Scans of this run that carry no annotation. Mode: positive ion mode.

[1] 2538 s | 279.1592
   Ion m/z       Int.
---------------------
   149.141         17
   205.136        100
   205.830         10
   261.292          3

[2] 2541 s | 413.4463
   Ion m/z       Int.
---------------------
   103.097          4
   153.186          3
   171.169          5
   172.033          3
   196.059          2
   216.226          3
   301.355         16
   302.213          7
   311.362          2
   325.985          6
   326.661         13
   352.691          9
   356.181          3
   366.661        100
   368.675         19
   377.688          2
   380.656          2
   384.681          3
   385.757          7
   394.971          5
   404.915          4

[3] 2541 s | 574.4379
   Ion m/z       Int.
---------------------
   131.150         10
   135.050         11
   151.162          9
   245.299         24
   312.352         11
   319.361         83
   320.379         28
   337.387         74
   338.344         29
   339.368         40
   461.443         56
   462.478         17
   487.445        100
   515.695         11
   516.613         10
   517.583         10
   518.534         12
   539.630         11
   542.748         11
   555.677         29
   556.806         33
   557.564         10

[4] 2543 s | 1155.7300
   Ion m/z       Int.
---------------------
   652.693         30
   683.621         22
   761.497         27
   786.670         20
   820.683         24
   871.617         31
   884.740         32
   927.572         38
   984.313         35
   994.042         30
  1015.718         31
  1025.905         37
  1036.081         28
  1039.744         47
  1042.266         25
  1070.919         37
  1080.033         21
  1099.163         74
  1111.918         27
  1112.936         63
  1136.447         21
  1138.115        100

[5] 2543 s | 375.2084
   Ion m/z       Int.
---------------------
   263.083         16
   319.146         71
   375.208        100

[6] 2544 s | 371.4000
   Ion m/z       Int.
---------------------
   116.968         14
   118.984          2
   159.016          3
   189.131          1
   192.897          2
   195.036        100
   196.040          3
   203.143          1
   214.066          1
   215.269          1
   250.967          1
   268.950          7
   285.009         11
   301.329          3
   310.997         10
   326.338          3
   329.008          9
   343.376          2
   353.044          5
   355.070         18

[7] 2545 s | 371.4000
   Ion m/z       Int.
---------------------
   129.128          2
   195.150          2
   259.163          7
   269.087          2
   295.180          1
   311.223          2
   329.124         14
   330.162          2
   353.426          8
   355.166        100
   356.038          3
   371.402         13

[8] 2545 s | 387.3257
   Ion m/z       Int.
---------------------
   173.151          8
   187.169          2
   201.215        100
   217.271          3
   219.116          8
   233.237          2
   331.288          2

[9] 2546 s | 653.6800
   Ion m/z       Int.
---------------------
   355.043         10
   399.313         11
   425.441         16
   463.516         10
   523.613         12
   541.704         28
   554.576         15
   565.484         14
   569.539         15
   580.628         11
   583.651         15
   590.912         11
   593.790         25
   595.737         43
   597.536         22
   609.659         18
   611.133         16
   621.652         17
   625.983          9
   627.513         10
   635.805        100
   636.771         59

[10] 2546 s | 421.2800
   Ion m/z       Int.
---------------------
   136.170          5
   251.302          3
   276.266          4
   277.292          6
   308.231         32
   309.269         97
   310.123          6
   321.380         11
   322.384          3
   350.304        100
   351.370         15
   376.452          8
   402.654          4
   403.474         33
   404.494          4

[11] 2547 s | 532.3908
   Ion m/z       Int.
---------------------
   319.146          2
   375.208         64
   431.271        100
   487.333         54

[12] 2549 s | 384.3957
   Ion m/z       Int.
---------------------
   103.135         20
   155.135          7
   170.193         10
   175.157         41
   215.814          4
   280.108          7
   290.966          5
   298.896          5
   324.362         18
   341.933         11
   344.168          7
   354.801          8
   366.712        100
   368.253          9

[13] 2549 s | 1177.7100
   Ion m/z       Int.
---------------------
   476.141          1
   639.195          1
   723.557          2
   724.558          3
   884.610         14
   885.611         41
   886.614        100
  1132.715          1
  1133.721         10
  1159.703          3
  1177.709          8

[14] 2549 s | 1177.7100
   Ion m/z       Int.
---------------------
   884.877         16
   885.899         41
   886.882        100
   887.751          2
   888.607          1
  1134.022          2
  1160.085          6

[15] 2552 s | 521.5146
   Ion m/z       Int.
---------------------
   137.155          1
   195.209          2
   209.177          2
   279.347          1
   461.661          3
   463.511          4
   466.654          1
   475.529          2
   476.661          1
   490.872          2
   491.692         10
   502.760          4
   503.668        100
   504.617         12
   505.522          2
   512.801          2

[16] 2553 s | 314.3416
   Ion m/z       Int.
---------------------
    83.098        100
   115.056         21
   121.123         15
   137.137         44
   146.192         17
   183.211         69
   222.193         38
   252.309          9
   257.312         36
   258.222         31
   273.009         50
   298.368         53

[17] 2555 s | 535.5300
   Ion m/z       Int.
---------------------
   223.276          1
   281.230         23
   295.094          1
   298.821          1
   415.324          1
   423.456          4
   475.567          7
   476.566          2
   479.470         55
   480.655          2
   488.696          1
   489.691          5
   490.551         10
   501.872          2
   503.309         48
   504.317          1
   517.031          3
   517.759         31
   519.242        100
   520.306          2
   527.310          4

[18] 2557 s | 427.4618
   Ion m/z       Int.
---------------------
   129.049          6
   181.908          1
   185.190          8
   187.189          2
   221.199         20
   233.226         24
   269.302         47
   271.088          2
   273.326          2
   287.322         16
   295.276          2
   297.313          5
   324.356          4
   343.379          5
   367.451          8
   369.438          5
   371.414        100
   372.122          2
   382.815          2
   391.268          1
   395.393          2
   409.460         38

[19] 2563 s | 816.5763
   Ion m/z       Int.
---------------------
    96.955          2
   124.938          8
   125.000          3
   142.948          3
   167.980          2
   176.991          4
   184.073        100
   185.077          7
   198.973          2
   428.462          2
   454.190          2
   461.202         18
   462.207         18
   479.214         10
   480.218          9
   487.219          4
   488.229          4
   499.711          2
   617.239          2
   651.278          2
   673.991          2
   811.514          3

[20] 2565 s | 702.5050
   Ion m/z       Int.
---------------------
   184.163        100
   185.199          3
   448.515          1
   503.553          4
   522.749          1
   590.755         12
   615.723          1
   626.558          2
   639.717          1
   642.758          1
   643.720          1
   644.727          1
   684.164          6
   684.843         11
   685.763          5

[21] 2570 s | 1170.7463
   Ion m/z       Int.
---------------------
   299.266         67
   563.341         24
   676.959         44
   778.631         39
   789.685         39
   791.539         37
   800.377         29
   805.584         22
   827.984         30
   849.932         29
   879.629         26
   950.984         34
  1009.720         35
  1085.208         21
  1097.830         68
  1112.026         21
  1114.036         27
  1127.965         42
  1133.911         29
  1138.025         49
  1154.014        100
  1156.140         36

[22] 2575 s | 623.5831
   Ion m/z       Int.
---------------------
   287.196          9
   339.406          3
   483.536          1
   507.596          3
   511.508         12
   535.642          2
   547.727        100
   548.827          3
   549.629          2
   551.722          2
   560.679          3
   563.653          3
   565.645          6
   567.504         28
   578.730          7
   579.743          2
   587.865          3
   591.720          5
   594.209          1
   605.664         40
   606.810         22
   615.407          3

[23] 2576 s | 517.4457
   Ion m/z       Int.
---------------------
   363.441         16
   405.450        100
   406.287          4
   461.408          2
   502.582         13

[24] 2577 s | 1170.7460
   Ion m/z       Int.
---------------------
   437.498         20
   465.477         22
   478.367         37
   782.773         21
   838.778         42
   839.962         25
   844.971         14
   858.476         20
   879.933         87
   882.909         39
   936.868         27
   989.870         65
   994.098         23
  1000.897         22
  1007.817         31
  1009.227         40
  1017.175         21
  1059.090         24
  1073.846         20
  1085.965         21
  1110.666         18
  1153.019        100

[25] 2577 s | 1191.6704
   Ion m/z       Int.
---------------------
    98.975          3
   158.996          6
   170.996         14
   185.012          3
   189.007          2
   194.996          3
   201.007          7
   213.007          3
   219.017          5
   231.018          2
   261.028        100
   279.039         32
   321.049          3
   338.237          2
   380.247         14
   392.247          4
   394.263          3
   434.256          1
   542.299          8
   558.458          1
   900.582          9
  1147.687          2

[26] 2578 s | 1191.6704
   Ion m/z       Int.
---------------------
   261.103          2
   380.410          3
   499.411          1
   542.424         26
   644.600          1
   662.595          3
   762.812          3
   780.745          8
   882.902          5
   900.834        100
   901.629          3
   988.859          1
  1029.893          1
  1148.075          1
  1173.962         16

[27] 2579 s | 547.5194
   Ion m/z       Int.
---------------------
   210.230        100
   227.239         29
   311.284          3
   338.420          1
   487.533          1
   489.586          2
   511.527          1
   512.698          4
   513.710          2
   529.622         14
   530.633         87
   531.608          3

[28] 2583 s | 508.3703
   Ion m/z       Int.
---------------------
   224.938          6
   253.023          8
   254.282         10
   309.719         11
   315.225        100
   325.400          6
   348.403          8
   353.213          7
   420.472          8
   444.501         11
   445.504         14
   446.828          7
   450.453         24
   461.554         11
   463.545         27
   464.491         11
   472.818         85
   477.574          7
   478.692          7
   489.583         80
   491.550         57
   492.163          6

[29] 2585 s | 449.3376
   Ion m/z       Int.
---------------------
   137.067          3
   211.270          2
   235.295          2
   263.326          2
   309.306          2
   319.373          2
   323.365          5
   335.358          2
   337.226          3
   344.924          3
   387.363          2
   393.456         11
   403.313          4
   405.801          2
   413.481          9
   431.516        100
   432.477          7
   433.229         23

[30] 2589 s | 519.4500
   Ion m/z       Int.
---------------------
   407.484        100
   408.123          8
   445.652          4
   501.677          3
   502.943          3
   503.661         48

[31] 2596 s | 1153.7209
   Ion m/z       Int.
---------------------
   528.041         11
   552.533         12
   791.795         33
   825.672         19
   828.552         15
   849.908         16
   855.877         12
   862.921         19
   915.956         21
   983.977         12
  1024.004         16
  1030.863         17
  1065.604         21
  1068.819         28
  1095.016         22
  1096.160         16
  1102.410         18
  1118.679         16
  1121.694         26
  1123.824         37
  1141.680         23
  1144.627        100

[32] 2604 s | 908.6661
   Ion m/z       Int.
---------------------
   256.274         14
   359.361          5
   387.434          5
   431.475          1
   449.532          2
   469.501          4
   471.573          2
   487.509         12
   515.525         16
   531.525          7
   559.669         10
   603.787          2
   637.781          2
   665.715          3
   681.745          3
   709.792          3
   823.783          3
   843.799          2
   849.894          2
   890.554          8
   891.872        100
   892.759          2

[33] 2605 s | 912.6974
   Ion m/z       Int.
---------------------
   227.247         69
   228.107          3
   255.317        100
   256.302          2
   271.258          4
   299.259          3
   359.352          5
   387.405          4
   792.816          3
   827.735          6
   894.637          2
   895.940          9

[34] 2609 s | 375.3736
   Ion m/z       Int.
---------------------
   135.141         71
   135.963         18
   149.132         22
   163.200         26
   191.223         25
   247.293         21
   259.280         12
   262.230         10
   263.301         28
   271.324         18
   272.151         10
   315.242         22
   316.095         18
   330.381         24
   359.365        100

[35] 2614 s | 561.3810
   Ion m/z       Int.
---------------------
   375.213          5
   385.288          4
   407.466          5
   417.456          5
   449.652         10
   473.721          5
   487.590         11
   498.789          5
   500.928         12
   501.682          6
   503.612         24
   504.661         11
   505.519         21
   516.492         16
   518.217          4
   525.659         17
   529.615         10
   531.563          6
   542.716         27
   543.646        100
   544.596         14
   553.217          9

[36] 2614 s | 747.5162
   Ion m/z       Int.
---------------------
   106.909          1
   125.000          2
   133.084          2
   142.949          1
   184.073        100
   185.077         13
   311.258          1
   339.286          1
   463.222          4
   465.235          2
   564.464          2
   669.018          1

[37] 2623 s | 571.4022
   Ion m/z       Int.
---------------------
   304.255          6
   313.303          5
   314.687          7
   371.413         20
   372.446         10
   483.517          5
   497.540          6
   508.816          6
   511.480          8
   512.780          8
   513.677         13
   514.691         11
   515.680         20
   525.764          6
   527.651         18
   528.677         14
   535.778         11
   539.617          5
   552.695         26
   553.656        100
   554.614         38
   562.905         10

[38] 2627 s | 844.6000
   Ion m/z       Int.
---------------------
   184.135          3
   228.282          3
   283.201          5
   483.461          4
   487.212          3
   562.512          6
   584.757          9
   658.943          4
   659.820        100
   690.810          4
   698.721          4
   701.346          3
   724.759         11
   730.729         14
   759.822          4
   772.989          4
   781.817          3
   801.704          3
   808.901          9
   810.825         27
   826.811         80
   827.672          7

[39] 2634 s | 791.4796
   Ion m/z       Int.
---------------------
    95.086          1
   124.937         11
   142.948          5
   176.992          6
   184.073          5
   185.077          1
   198.974          4
   299.196          1
   311.258          1
   327.226          1
   339.289          1
   427.183          1
   435.188         20
   453.198         28
   463.219         19
   481.230         27
   487.239          1
   507.246          1
   509.224          2
   537.255          2
   606.551          1
   791.480        100

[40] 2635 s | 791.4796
   Ion m/z       Int.
---------------------
   184.194          3
   435.371         78
   436.318         11
   453.474          8
   463.425         82
   464.519         15
   481.541         14
   605.838         10
   606.762        100
   607.606          4
   619.749          3
   650.776          4
   772.819          5
   773.734         15
   774.773          6

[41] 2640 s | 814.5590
   Ion m/z       Int.
---------------------
   184.143         24
   433.254          4
   489.433          4
   548.634          3
   549.598          3
   607.780          5
   628.757          3
   629.774        100
   630.603          4
   673.941          3
   716.795          4
   727.737          7
   729.764          4
   738.793          3
   740.711         22
   753.960          3
   754.875          5
   755.791         10
   778.797         12
   780.903         13
   796.824         59
   797.625          5

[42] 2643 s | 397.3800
   Ion m/z       Int.
---------------------
   123.138          5
   124.145          3
   187.207          4
   189.239          3
   253.318          6
   257.294         11
   267.327         15
   293.329          5
   295.360          4
   313.348          4
   321.398          3
   323.326         14
   333.351          3
   337.355         12
   339.404         17
   351.418          7
   352.350          6
   354.653          7
   379.462        100
   380.445         19
   391.052          3

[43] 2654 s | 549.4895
   Ion m/z       Int.
---------------------
   179.231          1
   181.181          1
   193.215          2
   266.170          2
   429.384          1
   437.371          3
   461.552          2
   473.043          2
   486.344          2
   488.847          1
   491.675          5
   493.447        100
   494.454          3
   495.677          2
   503.713          2
   504.612          2
   513.666          3
   517.297          1
   530.726          7
   531.712         38
   532.703          5
   541.333          6

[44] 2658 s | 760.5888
   Ion m/z       Int.
---------------------
   184.120        100
   185.159          2
   281.089          5
   282.123          2
   283.113          3
   357.169          1
   429.287          2
   430.253          2
   431.241          4
   496.514          3
   503.392          2
   504.319          2
   505.257          7
   574.623          1
   575.749         13
   619.691         11
   700.697          1
   701.645          3
   702.639          1
   742.701         11
   743.691          3

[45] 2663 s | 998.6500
   Ion m/z       Int.
---------------------
   492.729         12
   494.572          7
   597.697          8
   656.715         18
   716.520          8
   806.934          8
   818.996          9
   836.944         23
   845.485          7
   854.605         17
   858.780         19
   878.764         33
   907.784          7
   913.854         27
   935.845          6
   937.077          9
   940.911          8
   941.624          7
   954.928          8
   964.052         12
   980.768        100
   981.441         15

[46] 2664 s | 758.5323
   Ion m/z       Int.
---------------------
   184.118         54
   184.994          4
   281.174         22
   341.216          3
   355.223          3
   364.372          2
   429.302         18
   492.601          3
   502.265          3
   503.282         26
   504.258          3
   573.681        100
   617.715         40
   626.711          2
   644.802          2
   698.781          3
   699.716          8
   713.525          3
   715.751          2
   724.811          3
   740.735         19
   741.798          5

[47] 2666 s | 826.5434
   Ion m/z       Int.
---------------------
   184.103        100
   504.503          3
   544.563          5
   562.515          4
   641.758         17
   643.812          3
   655.711          3
   686.017          5
   703.724          4
   724.824          3
   727.775          3
   739.787          7
   741.703          8
   766.858          5
   767.867          5
   768.820          3
   791.023          4
   792.826          6
   797.016          3
   807.232          3
   808.825         99
   809.865          6

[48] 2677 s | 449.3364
   Ion m/z       Int.
---------------------
    97.128          2
   121.145          2
   123.141         14
   137.158          5
   141.176          2
   153.160          2
   177.194          3
   237.299          3
   347.422          2
   365.452          2
   391.470         12
   392.704          4
   393.420         10
   431.529        100
   432.510          7
   433.307         12
   440.393          2

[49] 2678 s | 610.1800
   Ion m/z       Int.
---------------------
    95.085          2
    99.044          2
   133.086          3
   149.045         20
   167.055          7
   221.084         31
   225.043          4
   227.200         43
   228.204          5
   239.095         21
   281.051         14
   283.263         45
   284.267          9
   285.009         42
   299.062         26
   344.976          8
   355.070        100
   373.081          2
   400.985         11
   415.037          9
   418.995         11
   489.056          2

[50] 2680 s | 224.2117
   Ion m/z       Int.
---------------------
    85.080          1
    93.116          1
    97.123          3
   110.116         37
   127.145         20
   139.145         11
   141.174         28
   166.125         10
   167.165        100
   167.989          2
   178.187          3
   192.247          3
   207.968          3
   209.167          2
   215.934          2

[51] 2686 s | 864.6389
   Ion m/z       Int.
---------------------
   227.257         65
   227.954          7
   255.307        100
   256.256          5
   359.395          1
   485.519          1
   487.472          4
   515.497          4
   531.496          1
   559.600          2
   681.701          1
   722.781          2
   787.909          1
   805.833          3
   847.033          7
   847.866         26

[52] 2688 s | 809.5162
   Ion m/z       Int.
---------------------
    95.985          2
   146.982         10
   179.803          3
   184.073        100
   185.077         12
   202.102          3
   255.231          8
   283.264          8
   311.296          3
   312.052          3
   366.247          2
   408.283          2
   417.483          2
   460.972          2
   541.421          8
   599.420          2
   604.537          4
   611.760          2
   626.521          4
   665.419          5
   722.856          3
   799.732          3

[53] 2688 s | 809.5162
   Ion m/z       Int.
---------------------
   184.214         35
   453.534          9
   473.380          9
   481.474          7
   483.447          8
   496.962         12
   549.810          8
   624.765         14
   626.763         15
   659.840          7
   668.806         16
   711.824          9
   724.771         85
   726.054         10
   749.890         12
   750.744        100
   756.979         11
   760.152          8
   791.919         51
   792.722         15
   800.733         44
   801.433         10

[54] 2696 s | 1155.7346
   Ion m/z       Int.
---------------------
   327.387         22
   437.488         44
   606.439         23
   703.736         65
   719.792         33
   730.194         21
   843.779         37
   847.746         53
   854.749        100
   900.780         30
   948.109         27
   994.033         21
  1010.094         44
  1011.055         25
  1024.018         21
  1025.938         38
  1050.031         33
  1054.617         93
  1055.778         59
  1096.064         36
  1109.874         41
  1126.628         33

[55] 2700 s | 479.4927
   Ion m/z       Int.
---------------------
   123.155          2
   140.151        100
   406.652          2
   419.348          5
   423.512          9
   434.506         20

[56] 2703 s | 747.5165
   Ion m/z       Int.
---------------------
   125.000          5
   146.981          1
   184.073        100
   185.077         11
   463.219          4
   563.459          2
   564.468         15

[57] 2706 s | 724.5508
   Ion m/z       Int.
---------------------
   184.126        100
   335.316         19
   361.366          5
   364.359         11
   365.344          2
   386.392          4
   390.389         57
   458.375          2
   486.559          2
   541.594         16
   583.676         12
   625.679          4
   626.684          2
   648.807          1
   664.951          5
   665.627         67
   666.688          3
   679.789          1
   681.909          1
   705.816          3
   706.703         16
   707.669          4

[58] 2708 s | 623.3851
   Ion m/z       Int.
---------------------
   399.135          8
   455.198         60
   511.260        100
   567.323         26
   623.385          2

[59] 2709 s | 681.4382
   Ion m/z       Int.
---------------------
   134.982         10
   149.037          3
   171.137          5
   176.213          3
   184.073        100
   185.076          8
   223.088          3
   224.153          3
   227.200         11
   228.206          4
   256.054          3
   278.130          3
   281.248          4
   283.264          5
   304.216          4
   363.167          4
   465.887          3
   473.565          3
   547.465          5
   551.184          3
   569.456          7
   633.157          2

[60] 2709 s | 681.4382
   Ion m/z       Int.
---------------------
   184.217         44
   185.226          7
   325.390          8
   368.453          7
   399.378          8
   547.149          9
   569.724        100
   579.622          8
   614.711          7
   617.796         30
   618.869         10
   622.724          8
   623.716         13
   624.546         14
   625.596         29
   635.689         12
   637.723          9
   646.224         11
   662.746         33
   663.783         63
   664.667         13
   673.258         10

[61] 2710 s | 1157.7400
   Ion m/z       Int.
---------------------
   133.085          1
   227.200         10
   228.206          2
   234.782          1
   255.101          1
   255.232        100
   256.235         33
   283.263          8
   284.266          2
   361.094          1
   389.160          1
   513.700          1
   778.140          1
  1141.268          1

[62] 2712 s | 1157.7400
   Ion m/z       Int.
---------------------
   256.312        100
   299.336          8
   330.199          5
   397.381          7
   409.697          7
   513.970         10
   516.605          9
   520.369          6
   559.843          8
   586.643          7
   845.516          5
   869.112          5
   886.975          5
   894.079          5
   930.780          5
  1072.044          4
  1095.751          5
  1109.254          6
  1127.283          6
  1139.943         27
  1141.142         93
  1149.199          6

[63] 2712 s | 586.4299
   Ion m/z       Int.
---------------------
    95.086         12
   134.947          7
   153.937          6
   166.122         88
   187.057          6
   227.053          6
   302.843          8
   320.125        100
   363.174          7
   515.517          6
   543.684          6
   549.538          6
   552.456          8
   568.503         10

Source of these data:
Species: Homo sapiens
Instrument: LTQ Orbitrap Velos
Preparation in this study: MPLEx chloroform/methanol extraction of cell monolayers; lipid (organic) phase analysed by LC-MS/MS on an LTQ Orbitrap Velos, positive mode, HSS T3 column.
Sample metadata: treatment: mock infection; time: 12 h; material: primary human airway epithelial cells; method: lipidomics LC-MS/MS positive mode, HSS T3 column, LTQ Orbitrap Velos
Title: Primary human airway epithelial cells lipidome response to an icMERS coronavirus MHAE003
